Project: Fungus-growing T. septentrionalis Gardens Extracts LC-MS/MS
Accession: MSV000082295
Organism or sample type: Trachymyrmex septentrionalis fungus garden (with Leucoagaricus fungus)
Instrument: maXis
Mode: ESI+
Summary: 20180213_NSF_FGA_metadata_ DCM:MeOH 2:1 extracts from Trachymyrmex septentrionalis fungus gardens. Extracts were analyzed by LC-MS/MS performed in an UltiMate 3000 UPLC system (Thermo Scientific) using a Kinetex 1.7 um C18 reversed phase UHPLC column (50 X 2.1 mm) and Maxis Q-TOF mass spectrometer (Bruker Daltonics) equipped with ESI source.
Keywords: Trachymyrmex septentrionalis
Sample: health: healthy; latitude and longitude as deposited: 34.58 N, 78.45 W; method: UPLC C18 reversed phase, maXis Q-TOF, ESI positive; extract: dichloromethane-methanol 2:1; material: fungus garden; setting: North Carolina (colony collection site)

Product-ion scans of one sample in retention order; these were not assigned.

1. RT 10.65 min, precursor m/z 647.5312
++++ (above 50% of base peak): 647.5282 351.2987 115.0881 137.0690 645.5146. +++ (15-50%): 369.3105 352.2819 629.5159 349.2801 370.3060. ++ (4-15%): 334.2988 523.2968 533.4481 630.5112.

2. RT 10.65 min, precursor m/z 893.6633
++++ (above 50% of base peak): 893.6594. ++ (4-15%): 813.5746 808.5248 685.4971 714.5231 341.1564 858.8353 482.2689 199.1536 715.4803 648.3554 223.9093 825.0236 810.5337.

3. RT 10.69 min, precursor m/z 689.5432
++++ (above 50% of base peak): 689.5400 137.0683. +++ (15-50%): 575.4654 115.0869. ++ (4-15%): 687.1351 411.3201 576.4702 687.4658 687.8063 686.7969 687.5225 672.5260 375.2953 365.3285.

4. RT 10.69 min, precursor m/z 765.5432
++++ (above 50% of base peak): 765.5401. +++ (15-50%): 762.5821 763.5785. ++ (4-15%): 733.5136 650.4656 763.5345 697.5145 735.5421 260.1250 734.5199 397.2415 691.5142 706.5026 604.4543.

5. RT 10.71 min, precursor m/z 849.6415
++++ (above 50% of base peak): 849.6456. ++ (4-15%): 711.5363 845.6094 239.0407 589.3008 846.5601 105.0680 157.1216 115.0985 241.0140 359.0557 206.1547 217.1940 712.5138.

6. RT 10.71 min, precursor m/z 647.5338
++++ (above 50% of base peak): 115.0890 351.3000 137.0691 645.5208 352.2894. +++ (15-50%): 237.2211 116.0747 369.3107 138.0748 352.2587 369.2820 391.2876 392.2979 628.4974.

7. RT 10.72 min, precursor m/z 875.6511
++++ (above 50% of base peak): 875.6558. + (below 4%): 873.0626 397.2086 117.1235 297.2465 413.2388 107.0892 730.5841 309.2744 809.4893 873.5671 719.4711 843.6031 524.3823.

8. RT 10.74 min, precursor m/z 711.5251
++++ (above 50% of base peak): 711.5262. +++ (15-50%): 177.0578 137.0675 709.6062. ++ (4-15%): 601.4848 327.2282 429.2800 158.0278 217.0573 709.5564 499.3210 199.0842 280.2599 708.5962.

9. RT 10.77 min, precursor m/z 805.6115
++++ (above 50% of base peak): 805.6135. ++ (4-15%): 737.5701 803.5720 738.5408 685.4191 803.6371 203.0440 255.0307 671.5401 802.5251 203.1746 739.5726 372.2303 802.0374.

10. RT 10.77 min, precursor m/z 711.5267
++++ (above 50% of base peak): 711.5173 429.2724. +++ (15-50%): 573.5110 572.4981 137.0690 709.5869 301.1531 709.5012 429.2123 709.8234. ++ (4-15%): 642.4949 663.4529 415.2473 430.2779.

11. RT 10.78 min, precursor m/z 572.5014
++++ (above 50% of base peak): 572.5035. + (below 4%): 294.2851 109.1057 570.3702 316.2618 248.2175 535.5349 282.2777 570.5060 569.5516 115.0867 406.3878 569.4710 235.0319.

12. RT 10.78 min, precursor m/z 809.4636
++++ (above 50% of base peak): 809.4643. +++ (15-50%): 806.6175 805.6151. ++ (4-15%): 807.6149 705.5139 267.0886 738.5240 806.7946. + (below 4%): 725.5792 115.0828 670.5630 420.1679 359.1539 486.1935.

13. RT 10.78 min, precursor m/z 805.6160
++++ (above 50% of base peak): 805.6157. ++ (4-15%): 669.5671 685.5386 670.5401 738.5422 723.9999 802.5620 315.1479 803.8215. + (below 4%): 355.2263 356.1089 257.0331 519.2108 516.2769.

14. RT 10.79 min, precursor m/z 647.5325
++++ (above 50% of base peak): 115.0883 351.2991 369.3127 647.5310. +++ (15-50%): 352.2837 645.5233 116.0750 137.0681 141.0676 387.3175. ++ (4-15%): 333.2964 367.2991 644.5729 645.6218.

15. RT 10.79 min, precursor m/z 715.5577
++++ (above 50% of base peak): 715.5585. +++ (15-50%): 137.0685 601.4791 712.5397 430.2688 711.5312. ++ (4-15%): 712.6674 602.4843 125.0285 474.3200 589.4760 397.2217 147.0268 115.0825.

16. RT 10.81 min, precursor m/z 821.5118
++++ (above 50% of base peak): 714.4937. +++ (15-50%): 715.4969 729.5321. ++ (4-15%): 730.5187 716.4883 115.0904 670.5529 684.5078 177.1725 319.1657 731.5333 535.3411 709.4728 756.6015.

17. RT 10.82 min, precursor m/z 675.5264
++++ (above 50% of base peak): 673.5453 675.5353 137.0689. +++ (15-50%): 672.5543 391.2960 657.5244 115.0835 559.4705 383.2956 561.4385. ++ (4-15%): 658.4934 562.4506 159.0779 671.5745.

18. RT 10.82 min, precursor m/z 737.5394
++++ (above 50% of base peak): 669.5501. +++ (15-50%): 670.5548 735.5035 455.2899. ++ (4-15%): 735.8461 706.5018 702.5929 734.4930 669.4614 627.4023 734.6135 680.1131 373.2820 735.5600.

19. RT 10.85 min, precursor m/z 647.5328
++++ (above 50% of base peak): 647.5263 115.0887 137.0695 369.3076 645.5081 352.2873. +++ (15-50%): 351.3046 391.2933 333.2877 116.0917 133.0980 533.4640 630.4963 349.2878.

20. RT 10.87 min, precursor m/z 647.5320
++++ (above 50% of base peak): 137.0693 647.5328 351.3033. +++ (15-50%): 369.3118 115.0861 237.2225 645.5118 387.3242 391.2910 534.4519 352.2872 397.3387. ++ (4-15%): 133.0983 374.2639.

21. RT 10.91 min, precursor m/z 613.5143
++++ (above 50% of base peak): 115.0868. +++ (15-50%): 385.3066 613.5100 403.3161 133.1002 367.2970 357.2711 368.2728. ++ (4-15%): 109.1039 116.0729 386.3033 174.0770 611.5093 123.1158.

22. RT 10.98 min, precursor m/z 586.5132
++++ (above 50% of base peak): 586.5169. +++ (15-50%): 282.2812 300.2888 283.2791. ++ (4-15%): 301.2888 583.2758 287.0205 228.1850 308.2953. + (below 4%): 230.9118 309.3032 176.0011 115.0824 337.0750.

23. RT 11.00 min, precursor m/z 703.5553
++++ (above 50% of base peak): 703.5643 137.0700. +++ (15-50%): 701.5411 589.4874. ++ (4-15%): 700.5562 700.4483 590.4865 701.4911 407.2952 686.5706 687.5308 591.4898 405.2857 686.5273.

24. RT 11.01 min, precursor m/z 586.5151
++++ (above 50% of base peak): 586.5164 282.2753. ++ (4-15%): 330.2750 308.2924 283.2683 304.9911 558.0211 348.3091 300.2961 302.2846 301.2885 583.3512 420.4195 514.4748.

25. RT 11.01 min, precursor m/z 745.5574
++++ (above 50% of base peak): 745.5595. +++ (15-50%): 743.5723 633.4331. ++ (4-15%): 634.4315 200.0952 195.0068 521.3068 743.5022 686.5095. + (below 4%): 447.2480 117.9605 101.0711 149.1366 408.2683.

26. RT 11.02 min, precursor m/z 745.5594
++++ (above 50% of base peak): 745.5562. +++ (15-50%): 743.5781 195.0035 633.4381. ++ (4-15%): 521.3120 634.4390 681.4990 163.1498 196.0009 240.0647 196.0159 711.5135 186.9964 175.0069.

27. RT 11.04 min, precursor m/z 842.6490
++++ (above 50% of base peak): 842.6451. +++ (15-50%): 840.6318. ++ (4-15%): 730.5239 731.5285 477.3136. + (below 4%): 747.4170 597.2686 673.5469 133.1011 224.1607 234.0177 234.1567 173.0771 711.5448.

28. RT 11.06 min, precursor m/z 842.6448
++++ (above 50% of base peak): 842.6534. +++ (15-50%): 840.6549. ++ (4-15%): 731.5284 730.5269 839.4388 279.0906 711.5502 734.5099. + (below 4%): 489.3883 840.5115 305.0620 674.5905 763.0286 708.3744.

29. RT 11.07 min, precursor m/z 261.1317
++++ (above 50% of base peak): 261.1315. ++ (4-15%): 115.9685 214.0894 178.1249 221.1892 259.2477 184.1030 220.1401 259.1230 143.0681 201.1485 233.9425 193.0172.

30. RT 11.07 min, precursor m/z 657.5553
++++ (above 50% of base peak): 657.5524 654.5441 655.5558 115.0878. +++ (15-50%): 399.3209 147.1145 373.2814 417.3281 385.3120 129.1002 363.2964 376.2881 386.3217 418.3272.

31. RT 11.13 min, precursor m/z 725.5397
++++ (above 50% of base peak): 725.5345. ++ (4-15%): 429.2628 723.5243 177.0611 203.0402 467.3100 686.4442 513.3250 129.9906 237.0543 677.4533 187.0467 242.0804 657.4840.

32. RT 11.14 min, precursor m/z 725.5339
++++ (above 50% of base peak): 723.5358 187.0452 513.3262. +++ (15-50%): 369.2056 217.0602 341.2352 495.3174 612.4210 685.4401 429.2836 411.2464 369.3058 430.2744 521.0378.

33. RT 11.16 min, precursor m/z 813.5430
++++ (above 50% of base peak): 813.5374. +++ (15-50%): 726.5178 747.5724 735.9473 752.5309 809.5626. ++ (4-15%): 600.4378 158.0126 411.2578 185.1360 492.3877 137.0718 197.0801 411.1614.

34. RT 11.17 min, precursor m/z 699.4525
++++ (above 50% of base peak): 699.4509. +++ (15-50%): 137.0704 115.0888 164.0081 697.4977 589.4749. ++ (4-15%): 685.5463 587.4606 535.4680 413.2690 423.2904 418.3388 696.5232 405.2516.

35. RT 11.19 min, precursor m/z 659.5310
++++ (above 50% of base peak): 137.0673 659.5286. +++ (15-50%): 656.5590 644.4884 549.4377 657.4652 547.4426 645.5175. ++ (4-15%): 547.3926 365.2739 129.0968 155.1457 137.0493 641.5283.

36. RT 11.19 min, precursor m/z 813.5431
++++ (above 50% of base peak): 813.5494. ++ (4-15%): 751.5329 405.1334 781.5106 727.5405 221.0822 439.1879 157.1215 493.2258. + (below 4%): 725.5268 811.6374 206.1649 260.1765 747.5984.

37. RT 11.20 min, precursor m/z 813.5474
++++ (above 50% of base peak): 813.5457. ++ (4-15%): 752.5449 115.9667 309.1935 228.0678 357.1604 213.1730 811.7479 769.4214 151.9428 747.5939 193.1021 459.3229 591.3015.

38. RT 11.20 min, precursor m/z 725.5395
++++ (above 50% of base peak): 725.5334. +++ (15-50%): 429.2666 115.0898. ++ (4-15%): 177.0580 685.4317 196.0720 678.4741 723.5134 119.9566 341.2448 652.2520 219.1777 706.5212 554.8218.

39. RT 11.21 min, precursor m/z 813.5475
++++ (above 50% of base peak): 813.5425. ++ (4-15%): 745.6101 723.5309 752.5323 289.0741 310.2999 657.4724 797.8023 200.0425 710.5081 124.0860 304.1857 664.1405 389.1476.

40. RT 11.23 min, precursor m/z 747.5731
++++ (above 50% of base peak): 745.5585 747.5735. +++ (15-50%): 195.0046 634.4363 633.4401. ++ (4-15%): 635.4424 521.3228 409.1742 683.4909 725.5267 745.1393 745.6569 713.5820 528.0168.

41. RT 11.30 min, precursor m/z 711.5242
++++ (above 50% of base peak): 711.5275. +++ (15-50%): 177.0611 429.2669. ++ (4-15%): 643.5438 708.5992 217.0571 235.1229 663.4484 137.0701 445.3531 412.3533 177.1315 395.2455 145.0232.

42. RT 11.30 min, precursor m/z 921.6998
++++ (above 50% of base peak): 921.6918. + (below 4%): 717.5204 310.2794 476.1238 304.9858 614.9932 261.1071 343.0051 918.6627 464.2705 101.0724 309.2758 893.4724 686.5311.

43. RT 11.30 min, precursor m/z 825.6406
++++ (above 50% of base peak): 825.6477. ++ (4-15%): 823.5222 711.5145 802.8531. + (below 4%): 177.1269 737.5551 661.5048 611.4778 811.6691 237.0394 149.1227 283.2674 822.2392 251.1200.

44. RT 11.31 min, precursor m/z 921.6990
++++ (above 50% of base peak): 921.7001. + (below 4%): 173.0547 400.2344 699.9971 121.1047 351.2913 429.3364 683.5270 725.5113 860.6845 919.1080 919.6679 543.4544 498.4086.

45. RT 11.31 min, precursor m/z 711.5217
++++ (above 50% of base peak): 711.5200. +++ (15-50%): 429.2651 177.0620 137.0726 709.5472. ++ (4-15%): 430.2671 709.5981 115.0869 413.2767 643.5330 641.4821 399.2535 698.5300 301.1700.

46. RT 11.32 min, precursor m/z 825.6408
++++ (above 50% of base peak): 825.6489. ++ (4-15%): 711.5439 455.2213 823.5787 210.0764 277.1181 200.1020 173.0815 823.8868 115.9645 657.4971 209.0429 636.1041 711.3824.

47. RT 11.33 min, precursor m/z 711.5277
++++ (above 50% of base peak): 711.5329. +++ (15-50%): 429.2678 499.3195 137.0683 641.4956 177.1641. ++ (4-15%): 481.3127 709.6005 327.2411 709.1454 261.2211 708.5169 485.3651 644.5507.

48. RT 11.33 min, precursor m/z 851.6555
++++ (above 50% of base peak): 851.6584. ++ (4-15%): 847.6541 849.6484 848.6559 847.6025 145.0191. + (below 4%): 849.7604 362.7301 744.3397 681.5687 711.5638 123.0956 513.0527 623.3901.

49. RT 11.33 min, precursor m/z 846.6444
++++ (above 50% of base peak): 846.6431. ++ (4-15%): 309.2858 604.4589 711.5292 349.2971 681.5787 844.0417 818.6195 844.6332 232.1113 844.3745 117.9490 845.0862 600.7803.

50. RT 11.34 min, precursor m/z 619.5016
++++ (above 50% of base peak): 540.0067 619.5081 137.0688. +++ (15-50%): 558.0094 391.2985 602.4797 455.9991 477.9918 115.0901 270.9752 172.9820 331.9486 476.0054 616.5640.

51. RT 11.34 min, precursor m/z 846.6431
++++ (above 50% of base peak): 846.6381. +++ (15-50%): 283.2629 711.5220 844.5567. ++ (4-15%): 735.5246 844.9916 712.5216 339.0736 377.2961 790.1892 249.0723 571.5597 233.0462 518.1943.

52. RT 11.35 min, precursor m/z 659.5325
++++ (above 50% of base peak): 137.0677 657.5015 656.5582. +++ (15-50%): 646.5052 659.5297 377.2794 418.3373 547.4257 639.4499 645.5211 657.5488 547.4668 548.4332 199.0465.

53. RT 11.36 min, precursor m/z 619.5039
++++ (above 50% of base peak): 540.0140 137.0710 558.0105. +++ (15-50%): 619.5027 617.5749 331.9542 393.9782 573.3485 617.4136 310.9696 175.1508 555.0311 159.0826 477.9897.

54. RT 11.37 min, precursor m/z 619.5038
++++ (above 50% of base peak): 619.4992 540.0054 477.9936. +++ (15-50%): 393.9715 137.0744 558.0233 616.5797 415.9724 455.9834 533.3911 115.0874 285.9515 506.4165 107.9994.

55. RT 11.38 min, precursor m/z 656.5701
++++ (above 50% of base peak): 115.0876. +++ (15-50%): 653.5515 654.5434 357.2750 129.1037 417.3359 133.0958 656.5649 376.2919 321.2543 385.3163 359.2775. ++ (4-15%): 381.3154 339.2679.

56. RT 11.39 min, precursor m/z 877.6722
++++ (above 50% of base peak): 877.6674. ++ (4-15%): 711.5170. + (below 4%): 875.7495 246.2210 310.2729 237.1927 743.2462 545.1018 288.0614 190.1363 876.1279 739.5197 159.0219 875.5909.

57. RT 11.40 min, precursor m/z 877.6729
++++ (above 50% of base peak): 877.6764. + (below 4%): 116.0129 812.7903 198.9748 585.3027 711.5440 817.7356 764.2329 514.0232 696.5552 873.5590 697.5377 833.0375 485.1758.

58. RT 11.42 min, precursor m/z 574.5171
++++ (above 50% of base peak): 574.5168. +++ (15-50%): 304.2599 179.1197 306.2907 101.9605. ++ (4-15%): 308.1671 570.5059 557.5336 309.1626 495.4203 513.4534 559.5432 507.9765 456.2864.

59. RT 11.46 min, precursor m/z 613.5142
++++ (above 50% of base peak): 385.3093 310.3112 115.0863. +++ (15-50%): 282.2838 611.5264 309.3250 357.2745 611.3854 281.2911 367.2917 357.3144 327.3379 116.0692 369.3102.

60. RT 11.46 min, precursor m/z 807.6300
++++ (above 50% of base peak): 807.6317. ++ (4-15%): 669.5144. + (below 4%): 328.2315 763.4728 724.5156 455.2773 98.0949 742.6537 115.0883 383.1211 271.2451 389.2123 465.2079 168.1399.

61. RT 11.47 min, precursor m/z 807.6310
++++ (above 50% of base peak): 807.6330. + (below 4%): 725.5476 233.0252 437.9532 429.3079 737.5306 739.3722 459.3083 738.5460 805.3636 284.2726 662.5196 547.4423 239.0025.

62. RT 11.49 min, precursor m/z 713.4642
++++ (above 50% of base peak): 713.4706 711.5314. ++ (4-15%): 429.2801 177.0612 227.1120 710.8193 147.1175 239.1105 445.2752. + (below 4%): 601.4863 221.1090 327.2252 414.3059 137.0656.

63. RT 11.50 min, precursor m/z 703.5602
++++ (above 50% of base peak): 703.5595 137.0688. +++ (15-50%): 589.4825. ++ (4-15%): 701.5405 685.5417 686.5497 138.0737. + (below 4%): 393.3244 682.1274 591.4850 687.5544 641.4762 590.4818 592.4537.

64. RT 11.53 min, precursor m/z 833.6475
++++ (above 50% of base peak): 833.6483. + (below 4%): 727.1492 649.5580 183.1016 499.3407 435.2602 831.5746 374.2240 235.0984 443.2437 549.0090 367.2926 258.1177 763.5709.

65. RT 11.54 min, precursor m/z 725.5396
++++ (above 50% of base peak): 725.5431. +++ (15-50%): 177.0579 429.2712 723.5175 609.4445 701.4978. ++ (4-15%): 587.5485 657.4394 137.0761 657.4821 723.9982 260.8174 147.0421 210.0861.

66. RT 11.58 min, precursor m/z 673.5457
++++ (above 50% of base peak): 673.5486 137.0694. +++ (15-50%): 115.0848 561.4641 559.4738 391.2904. ++ (4-15%): 656.5491 117.0907 670.5187 561.4041 233.2210 388.3171 385.2936 671.5918.

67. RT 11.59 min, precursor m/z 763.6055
++++ (above 50% of base peak): 763.6034. +++ (15-50%): 695.5300. ++ (4-15%): 231.0322 760.2269 761.5721 315.2267 725.5281 705.4953 659.5858 697.5026 698.5608 321.1083 696.5351 744.8534.

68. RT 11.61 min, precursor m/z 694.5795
++++ (above 50% of base peak): 115.0886 411.3176. +++ (15-50%): 694.5791 429.3319 394.3048 375.3011 116.0704 417.3290 691.5361 393.3200 141.0677 147.1158. ++ (4-15%): 189.0978 119.0836.

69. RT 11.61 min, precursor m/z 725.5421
++++ (above 50% of base peak): 725.5349. +++ (15-50%): 177.0569. ++ (4-15%): 723.5244 430.2674 429.2544 399.2468 614.5927 217.0560 417.2783 397.3651 610.4788 636.2249 705.5479 453.2293.

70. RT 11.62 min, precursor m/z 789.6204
++++ (above 50% of base peak): 789.6213. ++ (4-15%): 726.5581 725.5374 101.0725. + (below 4%): 219.1788 115.9691 383.1605 704.6063 451.2636 785.5675 279.0258 787.0217 507.2687 228.0937.

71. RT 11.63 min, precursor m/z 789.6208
++++ (above 50% of base peak): 789.6239. ++ (4-15%): 725.5451 101.0711. + (below 4%): 726.5396 95.0884 722.6530 786.6369 493.3889 242.1033 102.0731 323.2709 399.1951 421.2752 158.0244.

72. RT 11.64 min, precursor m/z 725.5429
++++ (above 50% of base peak): 725.5381. +++ (15-50%): 429.2762 685.4361. ++ (4-15%): 513.3330 723.5883 284.2032 427.2563 225.0213 169.0433 686.4560 313.1362 185.0365 142.1185 625.5161.

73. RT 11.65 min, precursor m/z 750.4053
++++ (above 50% of base peak): 709.3776 710.3801. +++ (15-50%): 711.3728. ++ (4-15%): 712.3779 713.4609 693.3488 713.3891.

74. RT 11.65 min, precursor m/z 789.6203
++++ (above 50% of base peak): 789.6237. +++ (15-50%): 725.5546. ++ (4-15%): 101.0757 617.5081. + (below 4%): 621.8647 495.3218 786.0083 709.3716 720.4514 237.2332 272.0955 787.0552 133.1048 279.0777.

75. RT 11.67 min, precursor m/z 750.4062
++++ (above 50% of base peak): 709.3767 711.3798 710.3814. +++ (15-50%): 712.3802. ++ (4-15%): 713.4741 693.3474 685.5031 453.2155.

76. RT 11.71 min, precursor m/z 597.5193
++++ (above 50% of base peak): 115.0878 351.2981 597.5194 369.3142. +++ (15-50%): 237.2240 352.2856 116.0731 133.0986 341.2799 157.1069 115.0617. ++ (4-15%): 353.2858 323.2757 370.3142.

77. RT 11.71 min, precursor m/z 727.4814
++++ (above 50% of base peak): 727.4855. +++ (15-50%): 725.5370. ++ (4-15%): 177.0617 725.4761 236.0887 217.0609 514.3327 513.3344 641.3710 195.0228. + (below 4%): 148.1210 137.1373 330.1703 349.3271.

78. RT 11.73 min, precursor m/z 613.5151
++++ (above 50% of base peak): 115.0887. +++ (15-50%): 611.5268 338.2689 337.2843 129.1052 613.5185 385.3006 611.8867 310.3076 114.0520 116.0950 355.2995 160.0829 369.3159.

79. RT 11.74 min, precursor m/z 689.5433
++++ (above 50% of base peak): 689.5426. +++ (15-50%): 137.0692 575.4690 672.5224. ++ (4-15%): 576.4692 115.0868 411.3200 671.5231 686.5377 687.5518 513.4642 95.0798 687.5018. + (below 4%): 429.3259.

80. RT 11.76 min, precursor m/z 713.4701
++++ (above 50% of base peak): 713.4651 643.5231. +++ (15-50%): 711.5273 644.5347. ++ (4-15%): 137.0684 177.0614 499.3110 646.5349 225.0915 589.4769 710.5375 187.0520 123.1013 642.3162.

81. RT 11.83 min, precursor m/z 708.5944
++++ (above 50% of base peak): 411.3214 115.0883 705.5652 375.3002 116.0747 643.5355 429.2770 138.0696 429.3316 706.7599 590.4822. +++ (15-50%): 579.3496 706.7044 641.4909.

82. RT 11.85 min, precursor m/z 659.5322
++++ (above 50% of base peak): 137.0688 115.0884. +++ (15-50%): 656.5614 659.5272 418.3278 646.5097 151.0825 657.4454 325.3141 156.0879 383.2998 657.5190 218.2510 245.2334.

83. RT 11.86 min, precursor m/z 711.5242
++++ (above 50% of base peak): 711.5284. +++ (15-50%): 327.2366 429.2686 137.0803 177.0608. ++ (4-15%): 709.5895 708.6037 411.3210 482.3051 149.0492 134.1105 125.0674 199.0458 709.1718.

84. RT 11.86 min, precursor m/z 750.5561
++++ (above 50% of base peak): 706.4994 705.4941 579.3617. +++ (15-50%): 453.2186 137.0688 453.2729 709.3742 683.4993 686.5023 177.0602 747.6007 616.5827 730.6124 149.1369.

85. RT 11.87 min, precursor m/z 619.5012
++++ (above 50% of base peak): 540.0073 619.5020 137.0703. +++ (15-50%): 558.0169 475.9883 289.9376 477.9769 415.9657 316.9644 109.1043 341.2809 197.9705 351.9560 391.2885.

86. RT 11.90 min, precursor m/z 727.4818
++++ (above 50% of base peak): 727.4807. ++ (4-15%): 725.5383. + (below 4%): 177.0590 429.2673 725.4691 301.2176 454.2246 513.3468 167.9938 206.0071 685.4315 648.7130 145.0169 405.0110.

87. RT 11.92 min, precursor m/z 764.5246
++++ (above 50% of base peak): 727.4793. +++ (15-50%): 706.5115 705.4938 696.5323 327.0779 579.3632 698.5140 764.5259 697.5102. ++ (4-15%): 695.5131 133.9803 695.5429 727.4236 189.0157.

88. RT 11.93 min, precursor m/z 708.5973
++++ (above 50% of base peak): 115.0882 411.3275 454.2211 705.5622 705.5152. +++ (15-50%): 429.3326 706.5009 393.3188 376.2794 429.2766 375.2968 579.3478 320.3153 327.0871.

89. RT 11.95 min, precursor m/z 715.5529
++++ (above 50% of base peak): 715.5541 137.0693. +++ (15-50%): 712.5355 713.4892 601.4742 713.5348 697.5518 711.5222 195.0014 243.0835 561.3989. ++ (4-15%): 383.1314 281.2283 713.6648.

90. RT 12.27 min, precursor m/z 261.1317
++++ (above 50% of base peak): 261.1306. ++ (4-15%): 179.1076 220.1422 178.1323 218.1559 230.8727 202.1268 138.1058 205.2027 187.0774 175.1307 195.8679 221.1700 175.0890.

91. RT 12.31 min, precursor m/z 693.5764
++++ (above 50% of base peak): 115.0880 411.3129 693.5694. +++ (15-50%): 429.3315 417.3259 365.3184 173.0930 133.0896 690.5573 412.3248 689.5308 393.3065 376.2842 652.5546.
